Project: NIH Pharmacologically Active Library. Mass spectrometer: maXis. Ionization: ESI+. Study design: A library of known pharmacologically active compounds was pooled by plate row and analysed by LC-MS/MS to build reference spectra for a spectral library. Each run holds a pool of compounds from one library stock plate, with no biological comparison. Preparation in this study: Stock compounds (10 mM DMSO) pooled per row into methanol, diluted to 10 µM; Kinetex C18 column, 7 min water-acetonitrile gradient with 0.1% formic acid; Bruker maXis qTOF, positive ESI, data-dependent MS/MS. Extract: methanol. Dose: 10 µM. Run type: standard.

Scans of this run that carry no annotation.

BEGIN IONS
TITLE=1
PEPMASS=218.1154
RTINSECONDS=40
115.055 33
130.070 61
134.959 54
135.036 35
146.909 35
158.057 39
162.092 100
163.092 32
178.921 35
180.926 38
190.130 35
191.862 42
201.093 35
218.117 89
END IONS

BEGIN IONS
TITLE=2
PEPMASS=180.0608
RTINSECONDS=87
98.971 48
101.005 100
132.967 57
138.027 55
172.904 34
END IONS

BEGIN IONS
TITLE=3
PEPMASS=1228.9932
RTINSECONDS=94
107.968 33
295.885 33
308.125 33
407.320 27
743.666 47
834.138 25
848.791 41
891.382 48
906.600 45
969.688 36
984.970 58
1053.995 32
1097.015 25
1229.011 100
END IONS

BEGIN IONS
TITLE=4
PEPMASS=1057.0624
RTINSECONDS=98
136.072 48
175.991 32
328.224 43
579.716 36
624.733 20
789.963 38
803.339 30
812.629 22
812.981 28
836.668 25
944.003 100
945.001 44
995.969 27
1049.934 28
END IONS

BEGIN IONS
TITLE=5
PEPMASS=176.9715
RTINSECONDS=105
106.992 40
116.930 34
132.067 30
138.948 100
156.965 42
174.974 49
174.997 41
END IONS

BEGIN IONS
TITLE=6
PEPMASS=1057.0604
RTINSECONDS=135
133.989 36
136.075 72
137.084 27
630.677 19
643.660 26
672.687 21
685.159 23
758.164 29
765.431 18
768.149 20
943.922 33
943.995 100
944.991 23
1039.353 19
END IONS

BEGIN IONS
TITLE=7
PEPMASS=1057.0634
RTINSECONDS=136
132.115 20
136.075 40
137.078 23
667.698 18
724.752 19
754.708 16
802.550 15
894.582 15
943.988 100
945.056 19
946.943 18
949.741 21
1012.013 16
1037.999 15
END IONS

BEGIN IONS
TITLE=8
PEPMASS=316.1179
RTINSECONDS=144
76.964 42
107.046 83
154.018 32
166.834 33
195.106 26
198.917 37
234.891 38
235.020 42
250.854 27
255.866 51
259.897 41
259.922 40
260.060 71
262.048 100
END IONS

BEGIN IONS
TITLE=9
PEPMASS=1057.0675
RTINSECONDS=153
137.021 20
137.145 25
200.205 18
379.120 18
492.693 25
588.871 20
716.668 20
761.042 12
789.997 24
806.993 26
819.298 14
900.079 16
943.981 100
944.332 13
END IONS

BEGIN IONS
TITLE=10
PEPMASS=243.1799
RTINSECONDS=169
87.109 17
101.011 15
102.090 100
103.095 17
105.072 13
109.026 16
121.098 19
123.117 66
124.116 15
128.104 31
172.123 16
174.076 12
202.113 13
231.043 19
END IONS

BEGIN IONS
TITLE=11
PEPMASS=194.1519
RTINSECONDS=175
100.975 22
105.068 51
115.055 43
116.063 29
124.152 27
128.065 25
131.086 52
132.080 40
133.975 23
144.078 60
146.077 26
146.098 89
147.105 100
149.925 23
END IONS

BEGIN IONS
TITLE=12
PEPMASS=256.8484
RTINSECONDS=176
74.093 21
101.025 23
102.091 100
102.126 21
103.098 24
123.120 34
124.122 30
145.056 56
163.072 21
167.085 42
170.082 24
202.107 75
223.062 24
228.131 25
END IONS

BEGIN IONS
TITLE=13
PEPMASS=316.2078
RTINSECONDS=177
80.062 23
94.981 30
102.091 100
115.037 42
116.007 20
116.045 25
123.119 39
128.107 35
135.083 21
135.110 26
142.133 24
171.085 23
243.178 27
244.054 22
END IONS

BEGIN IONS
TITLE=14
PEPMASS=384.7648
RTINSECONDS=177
102.095 100
121.066 27
128.047 32
128.106 28
131.083 31
138.072 29
184.163 24
195.071 27
202.107 78
284.174 26
310.866 21
313.222 22
344.223 22
345.853 21
END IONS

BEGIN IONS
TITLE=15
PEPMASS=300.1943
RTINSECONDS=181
63.955 34
99.045 34
102.092 37
128.112 32
137.042 33
143.094 75
145.042 33
145.056 37
159.068 34
162.942 40
171.124 34
202.107 100
209.116 34
216.116 34
END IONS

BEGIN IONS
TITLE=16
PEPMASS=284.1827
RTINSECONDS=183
95.087 23
101.021 22
104.135 21
123.118 41
136.835 24
143.086 33
144.059 28
145.049 35
158.927 25
182.089 32
202.105 100
245.147 24
251.157 25
260.921 28
END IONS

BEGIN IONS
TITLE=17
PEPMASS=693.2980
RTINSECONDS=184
128.859 18
196.990 18
241.079 16
246.039 15
272.302 15
280.145 15
349.863 20
358.149 100
359.147 32
392.127 18
491.969 16
492.932 14
496.501 22
688.074 27
END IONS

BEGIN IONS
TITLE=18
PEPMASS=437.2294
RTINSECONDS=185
110.988 59
145.050 66
196.918 57
209.053 72
258.036 71
267.105 66
285.864 100
288.333 64
306.039 53
315.081 62
318.064 62
342.843 79
347.183 69
435.225 59
END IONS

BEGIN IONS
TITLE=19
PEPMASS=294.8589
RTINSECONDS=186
99.048 54
101.015 45
102.008 58
102.090 40
123.120 54
142.071 40
143.093 42
145.050 100
160.139 44
170.087 35
176.094 35
202.103 48
216.122 47
227.042 40
END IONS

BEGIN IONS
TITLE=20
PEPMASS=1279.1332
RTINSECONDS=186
107.966 21
199.133 24
225.928 20
276.936 16
314.093 31
358.150 100
359.144 22
377.173 18
438.896 16
515.908 19
571.075 18
716.497 28
900.784 17
940.666 19
END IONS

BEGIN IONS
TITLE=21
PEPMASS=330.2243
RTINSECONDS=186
58.082 51
114.126 51
115.044 44
116.106 100
124.121 59
130.066 50
136.065 83
148.908 55
178.035 30
200.008 36
204.126 53
237.090 42
254.103 44
270.846 44
END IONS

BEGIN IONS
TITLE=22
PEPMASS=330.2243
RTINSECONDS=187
77.079 50
114.055 34
116.107 100
117.111 33
123.117 89
142.121 60
147.090 45
154.028 37
204.133 51
209.122 46
251.107 37
327.211 57
328.220 32
330.228 37
END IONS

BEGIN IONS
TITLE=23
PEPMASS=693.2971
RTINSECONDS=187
169.073 33
172.031 26
195.977 20
220.930 27
226.907 21
251.119 30
269.008 35
288.927 30
295.172 24
358.148 100
359.143 87
360.167 24
374.930 20
656.920 30
END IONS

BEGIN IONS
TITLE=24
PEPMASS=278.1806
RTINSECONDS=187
44.999 42
93.079 38
95.867 39
102.096 39
145.052 49
147.003 35
173.054 40
190.115 38
201.126 52
203.083 51
215.085 100
216.092 37
229.116 47
266.897 43
END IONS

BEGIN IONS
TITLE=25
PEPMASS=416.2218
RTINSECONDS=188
72.927 17
99.048 19
115.039 20
123.103 21
123.123 37
144.066 29
145.055 16
159.064 50
202.110 22
204.804 26
216.120 100
217.124 39
228.120 18
242.139 16
END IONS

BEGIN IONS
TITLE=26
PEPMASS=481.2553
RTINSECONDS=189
184.101 19
186.988 47
192.905 65
202.931 29
220.081 54
268.147 56
274.891 60
330.724 40
341.238 86
397.148 100
400.073 31
466.770 17
END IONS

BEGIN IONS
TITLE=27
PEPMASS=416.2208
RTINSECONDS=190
85.057 24
95.093 23
101.023 23
102.090 21
102.963 29
112.991 21
115.040 23
123.115 25
145.050 49
159.065 37
202.109 100
203.107 22
216.119 26
335.118 24
END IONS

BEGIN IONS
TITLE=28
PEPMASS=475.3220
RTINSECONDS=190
91.101 46
174.061 34
228.893 43
262.841 45
264.901 25
282.954 52
306.802 21
332.870 20
355.221 42
356.893 43
370.879 28
421.284 46
472.966 42
475.328 100
END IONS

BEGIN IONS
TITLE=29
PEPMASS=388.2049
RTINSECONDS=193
116.066 25
123.114 21
131.086 25
139.073 26
151.036 28
152.043 40
152.185 23
154.061 28
156.112 36
195.066 100
196.064 20
198.045 34
246.132 22
289.144 25
END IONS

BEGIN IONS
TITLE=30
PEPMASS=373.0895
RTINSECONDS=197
76.943 8
87.926 9
199.859 9
246.085 14
264.166 8
266.176 9
281.048 100
282.048 22
283.047 31
284.044 15
295.970 8
299.059 10
301.058 10
324.209 8
END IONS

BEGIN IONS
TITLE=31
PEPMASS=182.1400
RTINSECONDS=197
66.987 58
107.070 71
115.050 51
116.975 56
122.955 64
128.060 76
129.063 49
136.947 48
141.072 72
142.083 54
146.164 50
153.064 50
157.066 46
178.083 100
END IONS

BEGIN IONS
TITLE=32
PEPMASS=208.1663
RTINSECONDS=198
104.062 32
105.072 26
115.053 19
115.078 20
117.075 23
122.080 19
131.080 24
131.088 29
132.078 34
144.080 49
146.095 92
147.105 100
148.108 20
177.155 24
END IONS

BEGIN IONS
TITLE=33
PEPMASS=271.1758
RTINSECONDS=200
118.977 36
162.960 48
165.063 91
180.019 35
181.097 37
182.101 42
184.111 94
198.124 100
225.115 40
226.158 42
233.056 36
248.876 46
254.155 38
271.178 59
END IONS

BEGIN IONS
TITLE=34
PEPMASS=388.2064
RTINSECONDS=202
78.992 13
107.011 12
122.034 12
124.057 13
131.088 29
138.072 12
139.077 20
143.969 12
152.046 17
154.060 40
183.031 14
195.066 100
196.066 20
299.100 16
END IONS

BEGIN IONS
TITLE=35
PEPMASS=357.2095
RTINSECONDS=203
101.025 32
102.096 43
108.888 42
119.082 59
123.117 72
140.140 35
159.066 100
201.028 39
202.103 66
216.131 31
238.136 30
312.191 33
339.373 41
350.816 31
END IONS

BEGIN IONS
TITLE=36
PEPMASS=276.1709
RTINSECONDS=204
103.056 11
115.055 17
152.061 12
152.085 9
153.070 13
167.072 11
202.077 13
203.085 12
204.093 14
205.102 16
215.085 100
216.093 58
229.102 13
231.132 8
END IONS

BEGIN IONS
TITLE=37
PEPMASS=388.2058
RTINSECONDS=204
68.983 19
116.069 24
123.118 37
124.046 22
129.070 21
130.078 30
131.085 49
139.032 17
141.015 21
149.018 20
152.048 60
154.062 40
169.085 26
195.065 100
END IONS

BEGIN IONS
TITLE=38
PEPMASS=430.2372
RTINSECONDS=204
99.044 22
108.094 20
115.037 44
123.120 19
124.125 26
124.985 24
148.103 23
159.066 52
160.069 23
216.122 100
217.137 19
218.126 24
257.155 18
281.900 19
END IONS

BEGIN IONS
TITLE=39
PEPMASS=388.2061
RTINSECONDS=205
114.032 19
122.038 16
131.084 64
135.004 17
141.884 19
151.044 17
154.061 19
165.053 18
169.110 17
195.065 100
196.070 17
213.081 19
257.024 19
344.869 19
END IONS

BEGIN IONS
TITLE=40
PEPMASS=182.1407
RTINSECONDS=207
97.975 44
123.087 44
126.962 51
127.053 52
128.061 44
129.069 59
130.073 45
141.071 82
152.059 81
153.070 100
154.082 48
154.822 49
178.085 44
180.096 53
END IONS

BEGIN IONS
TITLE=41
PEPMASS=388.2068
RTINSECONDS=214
65.924 10
109.061 14
124.063 9
129.068 13
131.084 29
139.074 20
152.044 12
154.064 19
167.070 13
195.066 100
196.067 21
198.053 10
213.075 12
260.000 10
END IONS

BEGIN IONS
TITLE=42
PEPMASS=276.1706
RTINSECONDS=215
115.052 10
153.067 10
178.078 7
189.071 6
191.084 23
202.079 10
203.083 11
204.092 10
205.103 9
215.086 100
216.091 46
217.096 10
228.093 11
229.104 7
END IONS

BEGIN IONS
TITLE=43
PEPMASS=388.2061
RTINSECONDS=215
87.105 8
96.999 7
131.088 23
139.071 10
152.046 12
153.054 7
154.061 36
167.070 7
169.083 12
195.064 100
196.070 24
198.047 10
199.049 7
213.074 15
END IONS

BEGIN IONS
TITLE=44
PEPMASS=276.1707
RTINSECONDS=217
153.069 9
178.075 9
190.078 11
191.086 29
202.080 12
203.085 17
204.091 10
205.100 20
215.087 100
216.092 69
217.093 16
228.093 10
229.099 18
231.115 12
END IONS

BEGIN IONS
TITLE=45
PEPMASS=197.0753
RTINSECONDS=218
62.007 14
97.011 57
103.955 42
113.069 37
116.975 31
120.948 43
135.048 39
138.964 23
156.964 100
160.946 49
174.997 41
175.964 34
175.983 57
END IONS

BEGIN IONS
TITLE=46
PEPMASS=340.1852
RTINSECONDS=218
97.089 12
105.032 21
111.088 11
112.115 13
130.066 10
130.123 100
131.130 13
159.113 10
172.115 11
176.147 12
183.082 12
244.935 16
280.082 10
303.201 11
END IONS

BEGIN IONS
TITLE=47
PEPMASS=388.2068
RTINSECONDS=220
131.086 29
136.062 32
137.059 8
138.068 7
139.076 7
152.047 16
154.062 23
167.072 6
169.084 9
195.065 100
196.068 10
198.055 7
254.139 31
255.143 13
END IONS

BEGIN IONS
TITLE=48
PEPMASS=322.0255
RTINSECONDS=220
103.050 21
105.070 34
120.052 34
123.121 17
135.080 63
149.060 28
156.100 17
163.076 100
178.100 17
246.962 65
274.958 39
276.971 74
289.979 65
305.002 38
END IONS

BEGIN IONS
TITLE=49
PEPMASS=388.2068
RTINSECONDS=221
91.058 7
124.051 13
129.070 9
131.085 26
136.062 59
139.075 10
152.046 10
154.062 39
167.071 11
169.088 6
195.065 100
196.067 13
254.140 31
255.140 12
END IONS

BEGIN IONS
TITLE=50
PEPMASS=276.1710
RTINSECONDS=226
115.055 14
153.069 12
190.076 5
191.085 18
202.076 7
203.084 16
204.091 11
205.100 21
215.086 100
216.091 49
217.094 19
228.095 7
229.102 12
231.116 13
END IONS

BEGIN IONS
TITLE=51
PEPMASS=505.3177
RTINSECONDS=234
206.091 25
289.185 28
300.152 27
316.185 31
317.190 24
327.986 28
351.017 28
353.210 25
385.234 33
404.238 25
422.232 23
429.268 51
487.327 49
505.324 100
END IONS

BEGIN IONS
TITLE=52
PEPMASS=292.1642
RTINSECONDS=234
70.038 45
115.880 58
146.962 53
163.145 46
178.076 84
178.101 53
178.934 46
183.963 57
185.909 60
191.086 100
203.085 45
204.094 78
213.948 43
216.096 49
END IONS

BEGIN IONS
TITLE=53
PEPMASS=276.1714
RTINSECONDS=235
115.054 8
153.069 7
178.078 5
190.078 5
191.085 15
202.077 8
203.086 11
204.093 9
205.100 15
215.086 100
216.092 48
217.095 9
228.092 5
229.101 8
END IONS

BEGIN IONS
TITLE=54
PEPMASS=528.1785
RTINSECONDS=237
109.069 12
157.128 13
176.065 27
208.050 14
220.002 13
264.282 16
302.740 14
306.051 44
321.074 100
322.077 49
323.095 13
342.232 13
346.398 16
429.849 14
END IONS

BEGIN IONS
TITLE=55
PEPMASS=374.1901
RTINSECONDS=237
71.006 31
116.064 33
119.082 32
131.088 28
143.067 27
154.062 30
174.003 29
195.068 100
198.059 29
199.052 29
204.087 30
207.009 29
248.863 25
280.912 32
END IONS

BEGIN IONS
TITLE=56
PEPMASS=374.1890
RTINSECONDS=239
103.060 7
116.065 8
131.086 24
132.092 15
137.025 14
152.045 13
154.063 21
154.136 8
167.073 10
169.085 11
195.066 100
196.063 7
223.005 7
225.982 8
END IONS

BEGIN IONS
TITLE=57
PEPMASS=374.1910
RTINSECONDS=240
113.056 6
120.950 6
122.049 6
129.071 9
131.087 35
137.023 8
138.069 7
139.076 9
152.047 27
154.061 16
169.091 9
195.064 100
196.069 11
198.051 9
END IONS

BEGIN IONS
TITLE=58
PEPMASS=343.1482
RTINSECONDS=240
87.051 16
91.057 18
109.069 20
122.032 17
124.051 17
139.037 19
139.072 26
149.808 25
151.041 18
154.061 26
195.064 100
196.072 16
197.936 16
198.045 18
END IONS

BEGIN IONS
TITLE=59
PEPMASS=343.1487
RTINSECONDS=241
122.034 13
124.051 14
129.070 8
131.085 33
137.019 12
139.075 17
151.038 18
152.047 33
154.063 25
167.073 7
169.086 11
195.065 100
196.066 12
213.078 8
END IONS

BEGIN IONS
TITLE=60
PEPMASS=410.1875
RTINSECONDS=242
91.929 25
116.937 24
131.086 73
146.092 71
147.105 100
171.158 27
176.144 86
176.189 21
202.932 23
233.071 22
300.970 28
320.874 20
323.227 29
341.231 25
END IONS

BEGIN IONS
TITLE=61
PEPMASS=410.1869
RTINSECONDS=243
91.059 16
132.081 28
144.090 12
146.098 22
147.103 100
148.104 14
165.091 13
170.152 15
176.107 13
176.142 44
177.153 16
242.918 14
266.825 12
316.064 12
END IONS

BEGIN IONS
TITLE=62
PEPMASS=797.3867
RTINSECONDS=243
107.964 12
108.945 16
147.101 20
176.145 100
177.148 28
199.122 16
377.970 13
410.189 12
436.947 12
519.222 18
527.770 16
537.933 11
546.763 11
626.934 11
END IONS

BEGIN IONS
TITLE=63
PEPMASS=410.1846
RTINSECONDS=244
49.941 53
124.114 57
125.118 53
142.122 86
147.112 49
169.089 57
170.156 100
186.923 50
189.953 53
214.948 59
233.853 53
239.089 53
298.021 53
325.188 54
END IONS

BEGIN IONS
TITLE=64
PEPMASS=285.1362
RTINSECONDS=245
107.087 31
117.068 34
132.067 34
141.008 33
165.027 29
179.870 35
180.080 100
186.129 30
199.044 29
212.054 47
214.126 30
219.067 31
224.146 39
266.166 28
END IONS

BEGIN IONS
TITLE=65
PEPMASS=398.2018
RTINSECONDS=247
95.072 28
98.102 22
124.112 100
125.116 24
142.116 24
143.000 26
160.116 27
169.112 25
188.100 26
209.932 31
219.105 30
256.918 26
297.234 22
378.186 24
END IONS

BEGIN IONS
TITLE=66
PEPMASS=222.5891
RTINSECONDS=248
97.073 54
101.109 52
113.105 82
117.025 45
149.044 47
154.047 44
165.078 43
195.020 49
202.069 86
203.087 46
208.029 47
209.044 77
210.046 100
221.043 72
END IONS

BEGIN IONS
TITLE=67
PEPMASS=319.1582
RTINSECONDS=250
99.117 22
103.056 27
153.066 38
172.037 23
180.063 28
181.062 26
184.036 26
198.053 23
200.068 40
203.085 24
205.102 30
215.085 100
216.091 29
217.095 36
END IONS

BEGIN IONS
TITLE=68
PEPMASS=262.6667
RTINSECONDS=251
71.965 24
100.109 39
106.076 31
135.067 24
174.833 24
184.118 35
185.121 25
205.114 28
212.090 28
213.136 100
221.087 28
238.112 28
240.088 44
241.085 26
END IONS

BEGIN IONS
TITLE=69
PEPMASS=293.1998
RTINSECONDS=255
140.144 13
152.058 10
153.064 19
191.083 13
202.074 11
204.076 9
210.919 9
215.082 100
216.093 51
217.098 19
219.114 9
229.092 16
231.119 14
241.041 10
END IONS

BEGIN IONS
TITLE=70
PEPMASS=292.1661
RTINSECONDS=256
124.143 14
128.949 11
129.076 13
153.070 27
171.927 13
172.107 12
200.923 11
202.072 22
204.095 13
215.087 73
216.090 100
227.087 13
229.103 24
235.157 13
END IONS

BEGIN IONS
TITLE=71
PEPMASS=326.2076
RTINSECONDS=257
76.006 61
101.001 46
115.052 41
131.081 100
132.090 56
133.096 49
136.119 44
146.058 67
173.090 51
173.132 44
179.040 50
206.016 44
210.007 56
250.174 60
END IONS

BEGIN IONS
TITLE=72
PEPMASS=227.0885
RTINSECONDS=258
95.015 37
101.949 35
107.012 54
109.028 59
110.036 47
121.029 33
123.044 33
125.058 80
126.064 35
137.024 57
137.059 53
151.041 94
153.054 100
195.068 34
END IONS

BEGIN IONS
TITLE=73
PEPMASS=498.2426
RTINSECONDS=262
95.941 22
133.053 31
135.069 18
141.058 20
235.090 48
240.900 19
277.093 100
278.098 28
399.162 19
425.156 28
441.183 25
457.239 20
481.217 18
498.246 88
END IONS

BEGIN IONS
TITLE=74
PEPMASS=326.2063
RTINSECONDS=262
48.898 14
91.054 25
104.058 17
115.055 18
131.085 100
133.857 13
135.085 13
161.094 20
178.907 13
196.132 26
222.994 15
246.086 13
281.042 13
292.212 15
END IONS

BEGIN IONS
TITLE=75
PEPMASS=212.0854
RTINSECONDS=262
109.043 25
121.044 25
128.054 31
142.029 49
142.061 30
159.035 26
163.056 31
165.070 100
171.940 27
190.068 75
191.068 35
192.080 94
193.088 50
194.086 35
END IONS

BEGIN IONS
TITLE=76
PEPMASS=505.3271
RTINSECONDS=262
152.009 15
192.080 11
280.895 10
305.016 12
320.991 12
323.804 11
333.724 10
345.357 11
361.824 12
377.324 14
416.867 11
419.162 11
451.118 10
505.333 100
END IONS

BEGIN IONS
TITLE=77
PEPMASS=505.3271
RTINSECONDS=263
101.063 4
145.069 4
146.092 4
187.991 4
199.116 4
209.160 5
250.033 4
272.148 6
331.793 5
360.251 4
429.263 5
446.896 4
475.280 5
505.334 100
END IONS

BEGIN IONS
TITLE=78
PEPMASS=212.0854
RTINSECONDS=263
89.900 33
109.029 36
121.050 35
129.053 34
142.030 36
156.080 47
165.069 78
177.053 50
181.072 47
189.071 42
190.064 100
191.071 54
192.080 33
193.089 51
END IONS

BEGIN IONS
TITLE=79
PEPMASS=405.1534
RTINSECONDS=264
153.068 25
166.063 27
178.072 42
180.081 100
190.066 56
191.072 22
192.081 22
205.076 42
206.086 27
207.094 92
208.095 20
219.086 25
241.077 42
258.104 25
END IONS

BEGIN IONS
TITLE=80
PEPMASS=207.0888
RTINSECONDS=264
71.034 44
139.053 32
140.048 32
141.062 28
150.048 31
151.061 39
165.078 32
166.074 37
176.043 29
179.054 39
180.072 29
190.068 100
192.063 33
205.078 52
END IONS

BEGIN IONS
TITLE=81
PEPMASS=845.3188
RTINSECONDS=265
171.071 35
190.066 20
192.079 23
207.089 100
208.092 41
223.214 14
235.095 27
236.096 25
258.102 24
377.151 26
379.153 18
405.161 51
423.167 40
424.174 15
END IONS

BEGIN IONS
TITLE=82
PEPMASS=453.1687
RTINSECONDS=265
75.934 29
97.975 22
159.092 100
160.094 38
173.107 25
174.104 23
191.079 22
193.093 22
200.089 38
202.133 43
229.110 49
244.057 22
302.145 22
333.906 31
END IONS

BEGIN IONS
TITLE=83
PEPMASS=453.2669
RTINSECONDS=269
132.081 15
161.113 14
162.128 25
174.126 51
186.994 16
190.066 22
203.073 18
230.191 100
246.123 18
267.131 16
309.808 16
314.128 20
332.903 20
424.210 17
END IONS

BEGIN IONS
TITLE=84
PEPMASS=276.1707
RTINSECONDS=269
97.991 47
103.048 42
112.957 52
147.107 48
154.077 39
155.000 48
167.081 55
173.046 47
182.942 43
191.091 67
194.029 40
195.037 48
215.091 100
216.098 100
END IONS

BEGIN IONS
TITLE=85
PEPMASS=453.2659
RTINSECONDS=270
63.892 24
141.067 29
145.091 26
146.099 25
151.007 25
172.111 26
173.122 31
182.898 26
185.115 31
230.188 100
231.191 35
282.843 30
339.233 28
438.157 32
END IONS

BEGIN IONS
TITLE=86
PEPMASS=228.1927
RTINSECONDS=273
95.087 46
106.061 52
109.098 100
116.975 43
120.054 41
145.071 40
151.085 40
158.090 42
169.962 44
171.119 39
172.967 40
185.123 40
195.103 53
197.099 54
END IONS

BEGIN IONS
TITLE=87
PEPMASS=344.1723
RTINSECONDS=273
44.926 26
103.056 42
108.059 22
115.906 23
118.979 25
134.865 31
137.015 35
159.078 23
165.066 31
179.081 48
180.088 60
181.087 23
201.033 22
215.060 100
END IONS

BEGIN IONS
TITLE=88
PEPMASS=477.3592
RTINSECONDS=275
121.104 9
236.992 12
237.032 10
242.248 9
250.178 100
251.180 30
253.874 12
274.138 12
284.147 10
303.083 9
335.979 10
381.076 9
416.250 9
430.290 10
END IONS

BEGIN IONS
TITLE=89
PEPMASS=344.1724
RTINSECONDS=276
103.055 22
130.126 23
131.092 15
137.014 29
139.014 20
165.069 21
166.075 25
178.077 13
179.086 66
180.090 58
212.040 14
215.064 100
217.060 52
218.065 16
END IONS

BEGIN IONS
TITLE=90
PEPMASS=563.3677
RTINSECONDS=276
133.082 68
169.050 96
231.239 84
239.062 98
280.102 72
305.879 74
311.032 100
313.191 82
442.050 80
491.109 88
493.339 94
511.028 80
511.145 78
561.003 88
END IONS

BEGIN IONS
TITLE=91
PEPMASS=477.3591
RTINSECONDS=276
112.083 13
136.889 9
140.923 10
189.093 8
205.158 12
205.906 8
250.178 100
251.121 19
251.184 24
253.180 8
334.278 10
397.228 10
418.169 9
475.324 8
END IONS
